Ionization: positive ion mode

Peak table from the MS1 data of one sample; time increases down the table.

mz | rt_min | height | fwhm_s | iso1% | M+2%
619.431 | 17.26 | 2.6e1 | 5 | - | -
777.527 | 17.27 | 5.4e1 | 7 | - | -
544.486 | 17.27 | 3.8e1 | 4 | - | -
669.602 | 17.27 | 3.7e1 | 4 | - | -
612.646 | 17.27 | 3.5e1 | 5 | - | -
712.655 | 17.27 | 3.2e1 | 5 | - | -
443.330 | 17.28 | 4.9e1 | 8 | - | -
584.595 | 17.28 | 4.4e1 | 8 | - | -
482.465 | 17.28 | 3.3e1 | 7 | - | -
129.987 | 17.28 | 2.9e1 | 4 | - | -
497.468 | 17.28 | 2.4e1 | 6 | - | -
729.700 | 17.28 | 2.0e1 | 7 | - | -
666.820 | 17.28 | 2.0e1 | 6 | - | -
520.478 | 17.28 | 5.6e1 | 12 | - | -
487.353 | 17.28 | 5.0e1 | 4 | - | -
539.531 | 17.28 | 4.8e1 | 5 | - | -
504.453 | 17.28 | 3.0e1 | 4 | - | -
513.520 | 17.28 | 2.5e1 | 5 | - | -
1074.732 | 17.28 | 1.6e1 | 6 | - | -
665.663 | 17.29 | 3.5e1 | 4 | - | -
714.667 | 17.29 | 3.4e1 | 4 | - | -
545.458 | 17.29 | 3.2e1 | 5 | - | -
1110.772 | 17.29 | 2.1e1 | 7 | - | -
1076.727 | 17.29 | 1.9e1 | 4 | - | -
742.708 | 17.29 | 1.9e1 | 5 | - | -
639.632 | 17.30 | 5.7e1 | 4 | - | -
700.662 | 17.30 | 5.1e1 | 8 | - | -
720.716 | 17.30 | 4.5e1 | 10 | - | -
599.521 | 17.30 | 3.6e1 | 2 | - | -
503.428 | 17.30 | 2.0e1 | 5 | - | -
102.084 | 17.30 | 1.8e1 | 6 | - | -
599.632 | 17.30 | 1.3e1 | 5 | - | -
601.538 | 17.31 | 5.4e1 | 6 | - | -
508.488 | 17.31 | 5.0e1 | 7 | - | -
556.568 | 17.31 | 4.4e1 | 6 | - | -
838.829 | 17.31 | 4.2e1 | 17 | - | -
740.677 | 17.31 | 3.2e1 | 5 | - | -
401.928 | 17.31 | 2.7e1 | 8 | - | -
735.754 | 17.31 | 2.6e1 | 7 | - | -
572.508 | 17.32 | 5.1e1 | 8 | - | -
570.468 | 17.32 | 3.1e1 | 3 | - | -
355.274 | 17.32 | 2.4e1 | 6 | - | -
530.454 | 17.32 | 2.3e1 | 9 | - | -
462.854 | 17.32 | 2.0e1 | 4 | - | -
686.656 | 17.33 | 5.5e1 | 4 | - | -
563.527 | 17.33 | 5.3e1 | 7 | - | -
487.360 | 17.33 | 4.5e1 | 8 | - | -
716.691 | 17.33 | 4.1e1 | 5 | - | -
338.337 | 17.33 | 3.9e1 | 5 | - | -
570.594 | 17.33 | 3.7e1 | 5 | - | -
560.513 | 17.34 | 6.2e1 | 5 | - | -
634.876 | 17.34 | 5.5e1 | 5 | - | -
561.513 | 17.34 | 4.6e1 | 5 | - | -
157.079 | 17.34 | 4.3e1 | 4 | - | -
551.527 | 17.34 | 5.8e1 | 16 | - | -
575.521 | 17.34 | 4.6e1 | 6 | - | -
498.494 | 17.34 | 4.1e1 | 9 | - | -
714.680 | 17.34 | 3.8e1 | 3 | - | -
447.897 | 17.34 | 3.2e1 | 6 | - | -
504.446 | 17.34 | 3.0e1 | 8 | - | -
546.489 | 17.35 | 5.5e1 | 6 | - | -
686.643 | 17.35 | 5.3e1 | 8 | - | -
506.461 | 17.35 | 4.1e1 | 11 | - | -
406.328 | 17.35 | 3.8e1 | 15 | - | -
747.741 | 17.35 | 1.6e1 | 4 | - | -
512.514 | 17.36 | 5.7e1 | 7 | - | -
631.587 | 17.36 | 5.3e1 | 4 | - | -
675.647 | 17.36 | 4.9e1 | 9 | - | -
680.688 | 17.36 | 4.7e1 | 5 | - | -
587.510 | 17.36 | 4.3e1 | 3 | - | -
639.650 | 17.36 | 4.0e1 | 3 | - | -
401.934 | 17.36 | 3.8e1 | 7 | - | -
597.478 | 17.36 | 2.0e1 | 8 | - | -
628.564 | 17.37 | 6.6e1 | 7 | - | -
565.539 | 17.37 | 6.5e1 | 12 | - | -
629.564 | 17.37 | 4.8e1 | 6 | - | -
547.501 | 17.37 | 3.8e1 | 4 | - | -
605.888 | 17.37 | 3.3e1 | 7 | - | -
703.667 | 17.37 | 3.0e1 | 3 | - | -
748.757 | 17.37 | 2.6e1 | 4 | - | -
530.838 | 17.37 | 2.3e1 | 4 | - | -
673.620 | 17.38 | 5.3e1 | 7 | - | -
684.620 | 17.38 | 5.1e1 | 5 | 49 | -
615.558 | 17.38 | 4.5e1 | 10 | - | -
671.608 | 17.38 | 3.9e1 | 9 | - | -
559.488 | 17.38 | 3.8e1 | 5 | - | -
710.662 | 17.38 | 3.4e1 | 5 | - | -
518.467 | 17.38 | 3.2e1 | 6 | - | -
143.068 | 17.38 | 1.7e1 | 9 | - | -
457.336 | 17.38 | 1.6e1 | 6 | - | -
569.469 | 17.38 | 1.6e1 | 3 | - | -
682.658 | 17.39 | 4.3e1 | 5 | - | -
506.456 | 17.39 | 4.1e1 | 6 | - | -
732.724 | 17.39 | 3.7e1 | 8 | - | -
129.986 | 17.39 | 3.1e1 | 5 | - | -
655.573 | 17.39 | 2.9e1 | 7 | - | -
772.775 | 17.39 | 1.9e1 | 5 | - | -
598.823 | 17.39 | 1.7e1 | 4 | - | -
770.840 | 17.39 | 6.2e1 | 9 | - | -
614.559 | 17.39 | 6.2e1 | 5 | - | -
619.588 | 17.39 | 6.0e1 | 5 | - | -
663.645 | 17.39 | 5.7e1 | 6 | - | -
546.495 | 17.39 | 5.2e1 | 12 | - | -
508.482 | 17.39 | 5.1e1 | 5 | - | -
718.712 | 17.39 | 5.0e1 | 5 | - | -
743.691 | 17.39 | 1.9e1 | 5 | - | -
877.845 | 17.39 | 1.7e1 | 7 | - | -
563.521 | 17.40 | 5.1e1 | 3 | - | -
698.664 | 17.40 | 4.3e1 | 3 | - | -
399.305 | 17.40 | 3.5e1 | 4 | - | -
492.456 | 17.40 | 3.2e1 | 6 | - | -
684.187 | 17.40 | 2.6e1 | 7 | - | -
516.446 | 17.40 | 2.6e1 | 2 | - | -
938.741 | 17.40 | 1.8e1 | 5 | - | -
408.357 | 17.40 | 1.3e1 | 4 | - | -
515.870 | 17.40 | 1.2e1 | 4 | - | -
586.522 | 17.41 | 5.6e1 | 21 | - | -
549.504 | 17.41 | 5.1e1 | 16 | - | -
692.695 | 17.41 | 5.0e1 | 5 | - | -
626.647 | 17.41 | 4.3e1 | 6 | - | -
657.592 | 17.41 | 4.1e1 | 15 | - | -
514.525 | 17.41 | 3.2e1 | 3 | - | -
777.541 | 17.41 | 2.1e1 | 6 | - | -
457.324 | 17.41 | 1.3e1 | 4 | - | -
522.497 | 17.42 | 6.3e1 | 5 | - | -
651.639 | 17.42 | 6.0e1 | 5 | - | -
633.610 | 17.42 | 5.8e1 | 3 | - | -
645.592 | 17.42 | 5.6e1 | 8 | - | -
587.523 | 17.42 | 4.3e1 | 4 | - | -
385.277 | 17.42 | 1.9e1 | 4 | - | -
559.496 | 17.43 | 4.1e1 | 2 | - | -
338.341 | 17.43 | 4.1e1 | 5 | - | -
687.642 | 17.43 | 3.7e1 | 4 | - | -
764.517 | 17.43 | 3.7e1 | 3 | - | -
732.742 | 17.43 | 3.1e1 | 3 | - | -
447.902 | 17.43 | 3.0e1 | 5 | - | -
243.939 | 17.43 | 2.4e1 | 11 | - | -
651.840 | 17.43 | 2.1e1 | 6 | - | -
493.444 | 17.43 | 1.9e1 | 4 | - | -
143.063 | 17.43 | 1.6e1 | 4 | - | -
579.562 | 17.44 | 6.3e1 | 4 | - | -
625.640 | 17.44 | 5.5e1 | 4 | - | -
665.657 | 17.44 | 5.5e1 | 10 | - | -
663.662 | 17.44 | 5.3e1 | 6 | - | -
535.494 | 17.44 | 5.0e1 | 9 | - | -
693.682 | 17.44 | 3.6e1 | 8 | - | -
484.478 | 17.44 | 3.1e1 | 6 | - | -
532.480 | 17.45 | 5.3e1 | 14 | - | -
539.523 | 17.45 | 4.9e1 | 5 | - | -
558.492 | 17.45 | 4.8e1 | 16 | - | -
668.606 | 17.45 | 4.5e1 | 9 | - | -
494.463 | 17.45 | 3.7e1 | 25 | - | -
482.457 | 17.45 | 3.6e1 | 8 | - | -
521.465 | 17.45 | 3.0e1 | 5 | - | -
454.436 | 17.45 | 2.4e1 | 9 | - | -
510.490 | 17.45 | 6.4e1 | 11 | - | -
647.619 | 17.45 | 5.8e1 | 6 | - | -
645.605 | 17.45 | 5.7e1 | 7 | - | -
597.595 | 17.45 | 5.2e1 | 6 | - | -
663.654 | 17.45 | 4.8e1 | 4 | - | -
677.653 | 17.45 | 4.6e1 | 7 | - | -
698.649 | 17.45 | 3.7e1 | 2 | - | -
726.678 | 17.45 | 3.7e1 | 6 | - | -
393.299 | 17.45 | 2.2e1 | 4 | - | -
680.686 | 17.46 | 5.4e1 | 3 | - | -
631.579 | 17.46 | 5.0e1 | 6 | - | -
700.655 | 17.46 | 4.7e1 | 6 | - | -
802.788 | 17.46 | 4.4e1 | 8 | - | -
717.708 | 17.46 | 2.6e1 | 5 | - | -
509.483 | 17.46 | 2.4e1 | 5 | - | -
877.828 | 17.46 | 2.4e1 | 7 | - | -
656.603 | 17.47 | 6.6e1 | 19 | - | -
561.507 | 17.47 | 5.3e1 | 4 | - | -
619.590 | 17.47 | 5.3e1 | 3 | - | -
703.664 | 17.47 | 4.1e1 | 4 | - | -
544.477 | 17.47 | 4.1e1 | 4 | - | -
653.668 | 17.47 | 4.0e1 | 6 | - | -
571.489 | 17.47 | 2.8e1 | 4 | - | -
441.300 | 17.47 | 1.8e1 | 5 | - | -
617.565 | 17.48 | 6.5e1 | 27 | - | -
601.525 | 17.48 | 6.1e1 | 10 | - | -
584.585 | 17.48 | 5.6e1 | 5 | - | -
583.592 | 17.48 | 4.6e1 | 5 | - | -
716.694 | 17.48 | 4.4e1 | 8 | - | -
906.800 | 17.48 | 3.7e1 | 7 | - | -
605.890 | 17.48 | 3.3e1 | 4 | - | -
688.666 | 17.49 | 6.5e1 | 5 | - | -
628.572 | 17.49 | 6.2e1 | 6 | - | -
614.549 | 17.49 | 5.9e1 | 7 | - | -
496.481 | 17.49 | 5.8e1 | 6 | - | -
498.495 | 17.49 | 5.4e1 | 4 | - | -
157.083 | 17.49 | 5.1e1 | 25 | - | -
639.645 | 17.49 | 3.3e1 | 3 | - | -
642.588 | 17.50 | 6.1e1 | 9 | - | -
686.636 | 17.50 | 6.0e1 | 4 | - | -
631.592 | 17.50 | 5.8e1 | 10 | - | -
670.612 | 17.50 | 5.5e1 | 15 | - | -
520.478 | 17.50 | 5.4e1 | 6 | - | -
545.469 | 17.50 | 2.7e1 | 7 | - | -
499.492 | 17.50 | 1.5e1 | 6 | - | -
619.584 | 17.50 | 6.6e1 | 7 | - | -
649.628 | 17.50 | 6.0e1 | 3 | - | -
673.622 | 17.50 | 4.9e1 | 4 | - | -
555.554 | 17.50 | 4.3e1 | 8 | - | -
401.940 | 17.50 | 2.8e1 | 6 | - | -
504.445 | 17.50 | 2.7e1 | 7 | - | -
143.067 | 17.50 | 2.0e1 | 5 | - | -
665.485 | 17.50 | 1.3e1 | 3 | - | -
586.531 | 17.51 | 5.8e1 | 13 | - | -
712.672 | 17.51 | 3.3e1 | 3 | - | -
527.527 | 17.51 | 3.3e1 | 5 | - | -
764.529 | 17.51 | 3.1e1 | 3 | - | -
906.820 | 17.51 | 3.0e1 | 2 | - | -
507.466 | 17.51 | 2.2e1 | 5 | - | -
751.509 | 17.51 | 2.0e1 | 3 | - | -
702.668 | 17.52 | 5.5e1 | 11 | - | -
573.509 | 17.52 | 3.6e1 | 5 | - | -
715.662 | 17.52 | 2.7e1 | 5 | - | -
530.476 | 17.52 | 2.7e1 | 7 | - | -
668.626 | 17.53 | 5.7e1 | 5 | - | -
518.454 | 17.53 | 4.5e1 | 8 | - | -
710.664 | 17.53 | 3.6e1 | 3 | - | -
186.146 | 17.53 | 2.0e1 | 15 | - | -
355.269 | 17.53 | 1.7e1 | 5 | - | -
704.689 | 17.54 | 6.4e1 | 5 | - | -
612.608 | 17.54 | 5.4e1 | 4 | - | -
572.513 | 17.54 | 5.4e1 | 13 | - | -
694.687 | 17.54 | 5.1e1 | 8 | - | -
647.612 | 17.54 | 5.0e1 | 6 | - | -
673.634 | 17.54 | 4.8e1 | 15 | - | -
531.456 | 17.54 | 2.8e1 | 6 | - | -
809.857 | 17.54 | 2.6e1 | 7 | - | -
877.810 | 17.54 | 2.5e1 | 4 | - | -
492.447 | 17.54 | 2.4e1 | 4 | - | -
605.576 | 17.55 | 6.5e1 | 3 | - | -
686.645 | 17.55 | 6.0e1 | 5 | - | -
675.648 | 17.55 | 4.6e1 | 4 | - | -
570.582 | 17.55 | 3.4e1 | 7 | - | -
585.505 | 17.55 | 3.3e1 | 7 | - | -
695.681 | 17.55 | 3.0e1 | 5 | - | -
543.457 | 17.55 | 2.0e1 | 5 | - | -
493.454 | 17.55 | 1.7e1 | 5 | - | -
652.654 | 17.56 | 6.6e1 | 5 | - | -
741.854 | 17.56 | 2.5e1 | 3 | - | -
517.448 | 17.56 | 2.2e1 | 4 | - | -
103.953 | 17.56 | 2.1e1 | 4 | - | -
642.580 | 17.56 | 6.5e1 | 11 | - | -
522.496 | 17.56 | 6.4e1 | 15 | - | -
546.500 | 17.56 | 5.0e1 | 7 | - | -
639.653 | 17.56 | 3.9e1 | 5 | - | -
484.476 | 17.56 | 2.8e1 | 4 | - | -
719.717 | 17.56 | 2.7e1 | 7 | - | -
186.150 | 17.56 | 2.6e1 | 5 | - | -
773.779 | 17.56 | 2.5e1 | 6 | - | -
787.819 | 17.56 | 2.2e1 | 5 | - | -
729.707 | 17.56 | 2.2e1 | 4 | - | -
583.885 | 17.56 | 1.8e1 | 4 | - | -
450.395 | 17.57 | 1.5e1 | 5 | - | -
628.560 | 17.58 | 5.7e1 | 8 | - | -
567.567 | 17.58 | 5.1e1 | 5 | - | -
600.530 | 17.58 | 5.0e1 | 4 | - | -
573.499 | 17.58 | 4.4e1 | 7 | - | -
129.986 | 17.58 | 3.5e1 | 21 | - | -
663.480 | 17.58 | 3.2e1 | 4 | - | -
466.436 | 17.58 | 2.0e1 | 5 | - | -
107.964 | 17.58 | 1.9e1 | 13 | - | -
569.568 | 17.59 | 4.1e1 | 7 | - | -
570.479 | 17.59 | 2.4e1 | 5 | - | -
100.110 | 17.60 | 4.5e1 | 3 | - | -
102.125 | 17.60 | 3.5e1 | 4 | - | -
186.142 | 17.60 | 1.7e1 | 4 | - | -
103.957 | 17.61 | 5.2e1 | 6 | - | -
721.579 | 17.61 | 4.6e1 | 4 | - | -
413.269 | 17.61 | 4.5e1 | 16 | - | -
870.767 | 17.61 | 4.1e1 | 7 | - | -
539.536 | 17.61 | 3.6e1 | 7 | - | -
537.904 | 17.61 | 3.4e1 | 8 | - | -
545.474 | 17.61 | 3.2e1 | 6 | - | -
401.930 | 17.61 | 3.0e1 | 4 | - | -
567.900 | 17.61 | 1.1e1 | 4 | - | -
645.601 | 17.61 | 4.8e1 | 4 | - | -
923.812 | 17.61 | 3.5e1 | 4 | - | -
326.874 | 17.61 | 2.5e1 | 12 | - | -
443.320 | 17.61 | 2.2e1 | 5 | - | -
143.067 | 17.61 | 1.9e1 | 6 | - | -
628.579 | 17.62 | 5.0e1 | 5 | - | -
671.613 | 17.62 | 3.2e1 | 4 | - | -
447.895 | 17.62 | 2.9e1 | 8 | - | -
651.864 | 17.62 | 2.9e1 | 4 | - | -
530.840 | 17.62 | 2.6e1 | 9 | - | -
685.634 | 17.62 | 2.1e1 | 6 | - | -
227.960 | 17.62 | 1.6e1 | 5 | - | -
157.082 | 17.63 | 4.3e1 | 19 | - | -
938.766 | 17.63 | 3.9e1 | 4 | - | -
1314.710 | 17.63 | 3.3e1 | 5 | - | -
1382.695 | 17.63 | 2.8e1 | 5 | - | -
719.684 | 17.63 | 2.4e1 | 3 | - | -
1110.772 | 17.64 | 6.2e1 | 7 | - | -
633.595 | 17.64 | 5.6e1 | 4 | - | -
649.621 | 17.64 | 5.5e1 | 4 | - | -
688.657 | 17.64 | 5.2e1 | 3 | - | -
1178.767 | 17.64 | 4.7e1 | 9 | - | -
500.505 | 17.64 | 2.1e1 | 3 | - | -
797.171 | 17.64 | 1.5e1 | 2 | - | -
623.619 | 17.65 | 6.0e1 | 6 | - | -
1178.755 | 17.65 | 4.5e1 | 4 | - | -
684.628 | 17.65 | 4.2e1 | 4 | - | -
1217.755 | 17.65 | 2.2e1 | 8 | - | -
446.888 | 17.65 | 1.9e1 | 6 | - | -
471.338 | 17.65 | 1.6e1 | 4 | - | -
727.674 | 17.65 | 1.5e1 | 3 | - | -
802.777 | 17.66 | 5.8e1 | 7 | - | -
605.894 | 17.66 | 4.3e1 | 7 | - | -
668.594 | 17.66 | 3.7e1 | 6 | - | -
940.792 | 17.66 | 1.6e1 | 8 | - | -
700.659 | 17.67 | 5.6e1 | 10 | - | -
698.643 | 17.67 | 3.8e1 | 9 | - | -
406.324 | 17.67 | 3.6e1 | 4 | - | -
945.835 | 17.67 | 3.2e1 | 6 | - | -
991.777 | 17.67 | 2.6e1 | 4 | - | -
631.580 | 17.67 | 5.4e1 | 12 | - | -
649.631 | 17.67 | 4.6e1 | 4 | - | -
721.571 | 17.67 | 4.4e1 | 10 | - | -
877.828 | 17.67 | 4.4e1 | 6 | - | -
1013.818 | 17.67 | 3.7e1 | 5 | - | -
542.449 | 17.67 | 1.9e1 | 6 | - | -
680.675 | 17.68 | 5.0e1 | 6 | - | -
1074.729 | 17.68 | 2.9e1 | 9 | - | -
625.518 | 17.68 | 2.4e1 | 6 | - | -
1450.693 | 17.68 | 2.3e1 | 3 | - | -
719.854 | 17.68 | 2.3e1 | 10 | - | -
734.763 | 17.69 | 5.6e1 | 5 | - | -
551.519 | 17.69 | 5.5e1 | 15 | - | -
577.541 | 17.69 | 5.5e1 | 9 | - | -
563.522 | 17.69 | 4.8e1 | 5 | - | -
541.538 | 17.69 | 4.1e1 | 8 | - | -
528.535 | 17.69 | 3.6e1 | 3 | - | -
519.462 | 17.69 | 2.2e1 | 3 | - | -
1059.783 | 17.69 | 2.2e1 | 5 | - | -
803.790 | 17.69 | 1.8e1 | 5 | - | -
589.539 | 17.70 | 5.9e1 | 6 | - | -
560.514 | 17.70 | 5.6e1 | 4 | - | -
640.552 | 17.70 | 3.5e1 | 3 | - | -
909.780 | 17.70 | 1.5e1 | 6 | - | -
692.688 | 17.71 | 6.5e1 | 7 | - | -
469.918 | 17.71 | 4.7e1 | 11 | - | -
547.486 | 17.71 | 3.6e1 | 13 | - | -
673.900 | 17.71 | 3.4e1 | 3 | - | -
742.694 | 17.71 | 3.2e1 | 4 | - | -
603.555 | 17.72 | 6.4e1 | 11 | - | -
600.539 | 17.72 | 5.8e1 | 5 | - | -
586.519 | 17.72 | 5.4e1 | 8 | - | -
684.638 | 17.72 | 4.8e1 | 5 | - | -
657.597 | 17.72 | 4.7e1 | 5 | - | -
627.562 | 17.72 | 4.7e1 | 4 | - | -
601.528 | 17.72 | 4.2e1 | 4 | - | -
555.561 | 17.72 | 4.1e1 | 12 | - | -
532.469 | 17.72 | 3.0e1 | 5 | - | -
661.629 | 17.72 | 5.8e1 | 9 | - | -
649.647 | 17.72 | 5.2e1 | 4 | - | -
663.654 | 17.72 | 4.7e1 | 6 | - | -
542.560 | 17.72 | 3.0e1 | 7 | - | -
681.683 | 17.72 | 2.6e1 | 3 | - | -
393.298 | 17.72 | 2.5e1 | 6 | - | -
763.500 | 17.72 | 2.5e1 | 3 | - | -
666.829 | 17.72 | 2.2e1 | 5 | - | -
643.576 | 17.73 | 5.4e1 | 9 | - | -
629.567 | 17.73 | 5.4e1 | 18 | - | -
570.585 | 17.73 | 4.1e1 | 6 | - | -
686.439 | 17.73 | 3.2e1 | 3 | - | -
521.471 | 17.73 | 3.2e1 | 5 | - | -
786.817 | 17.73 | 2.1e1 | 3 | - | -
452.414 | 17.73 | 1.7e1 | 3 | - | -
553.538 | 17.74 | 6.6e1 | 16 | - | -
645.597 | 17.74 | 5.6e1 | 6 | - | -
647.616 | 17.74 | 5.3e1 | 4 | - | -
626.638 | 17.74 | 4.7e1 | 4 | - | -
532.477 | 17.74 | 4.5e1 | 5 | - | -
561.511 | 17.74 | 4.4e1 | 5 | - | -
556.564 | 17.74 | 4.0e1 | 7 | - | -
639.651 | 17.74 | 3.3e1 | 4 | - | -
481.440 | 17.74 | 1.8e1 | 7 | - | -
586.528 | 17.75 | 5.7e1 | 4 | - | -
512.511 | 17.75 | 5.1e1 | 17 | - | -
597.602 | 17.75 | 4.9e1 | 11 | - | -
629.557 | 17.75 | 4.7e1 | 6 | - | -
525.505 | 17.75 | 3.7e1 | 3 | - | -
728.695 | 17.75 | 3.3e1 | 4 | - | -
703.863 | 17.75 | 2.0e1 | 4 | - | -
522.496 | 17.76 | 6.1e1 | 3 | - | -
563.517 | 17.76 | 6.0e1 | 4 | - | -
615.546 | 17.76 | 4.7e1 | 5 | - | -
598.613 | 17.76 | 3.8e1 | 11 | - | -
544.470 | 17.76 | 3.1e1 | 6 | - | -
507.448 | 17.76 | 2.3e1 | 4 | - | -
486.491 | 17.76 | 1.9e1 | 19 | - | -
702.671 | 17.77 | 6.2e1 | 7 | - | -
510.488 | 17.77 | 6.1e1 | 15 | - | -
537.512 | 17.77 | 4.9e1 | 9 | - | -
589.525 | 17.77 | 4.8e1 | 7 | - | -
